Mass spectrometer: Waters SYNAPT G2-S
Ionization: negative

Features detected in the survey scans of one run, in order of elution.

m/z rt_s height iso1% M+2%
301.154 676 4.0e2 - -
319.158 676 3.8e2 - -
279.162 677 3.2e3 26 8
155.037 677 2.0e2 - -
248.973 678 2.2e2 - -
107.036 678 2.1e2 - -
215.002 679 2.6e2 - -
187.007 680 4.1e2 - -
356.160 680 3.4e2 - -
294.180 683 4.2e2 - -
365.140 683 2.8e2 - -
837.586 683 2.5e2 - -
397.331 684 7.0e2 - -
421.190 684 4.1e2 - -
218.985 684 3.9e2 - -
274.987 684 2.6e2 - -
260.992 685 2.8e2 - -
180.955 685 2.3e2 - -
254.960 685 2.3e2 - -
183.012 686 2.1e2 - -
421.184 687 3.6e2 - -
193.086 687 2.4e2 - -
397.224 688 2.9e2 - -
309.152 688 2.1e2 - -
320.937 688 2.1e2 - -
259.994 689 7.6e2 - -
411.219 691 5.0e2 - -
143.036 691 2.7e2 - -
401.000 692 2.0e2 - -
299.158 694 2.3e2 - -
397.226 695 3.7e3 22 5
339.200 695 3.6e2 - -
465.214 695 2.4e2 - -
141.923 695 2.4e2 - -
320.934 695 2.1e2 - -
323.189 696 1.1e3 18 -
281.976 696 2.9e2 - -
158.046 696 2.6e2 - -
381.175 696 2.5e2 - -
353.142 697 3.4e2 22 -
260.987 697 2.7e2 - -
321.173 698 3.0e3 24 10
295.183 698 6.5e2 - -
279.165 698 3.4e2 - -
389.161 698 2.1e2 - -
489.213 699 4.1e2 - -
155.035 699 2.5e2 - -
212.985 700 4.0e2 - -
837.584 700 4.0e2 - -
399.188 700 3.3e2 - -
378.155 700 3.0e2 - -
270.930 700 2.1e2 - -
361.166 701 9.9e2 21 -
415.164 701 3.0e2 - -
399.193 702 5.4e2 28 -
112.985 702 4.7e2 - -
441.252 703 1.6e3 30 8
244.975 703 2.8e2 - -
377.142 703 2.3e2 - -
201.989 703 2.0e2 - -
353.034 705 2.6e2 - -
411.347 705 2.2e2 - -
640.624 706 3.3e2 - -
486.280 707 3.3e2 - -
321.209 707 2.7e2 - -
485.278 708 1.1e3 33 -
207.993 708 2.8e2 - -
133.051 708 2.7e2 - -
248.961 708 2.4e2 - -
218.012 708 2.3e2 - -
529.304 709 6.8e2 50 -
131.036 709 5.2e2 - -
364.935 709 2.1e2 - -
573.331 710 4.5e2 - -
215.002 710 3.2e2 - -
695.545 710 2.6e2 - -
367.215 712 5.6e2 - -
224.962 712 3.9e2 - -
228.978 712 2.8e2 - -
172.062 713 2.8e2 - -
246.991 713 2.0e2 - -
120.055 714 4.5e2 - -
383.193 716 2.8e2 - -
157.051 717 3.5e2 - -
417.183 718 2.7e2 - -
183.011 720 2.6e2 - -
200.996 720 2.2e2 - -
195.037 720 2.0e2 - -
281.977 721 3.1e2 - -
260.986 721 2.7e2 - -
183.950 721 2.6e2 - -
209.080 721 2.2e2 - -
379.156 723 6.4e2 27 -
121.030 723 5.6e2 - -
395.129 723 2.3e2 - -
411.241 724 5.0e2 - -
405.191 725 2.6e2 - -
465.306 725 2.3e2 - -
214.966 725 2.1e2 - -
160.018 727 2.5e2 - -
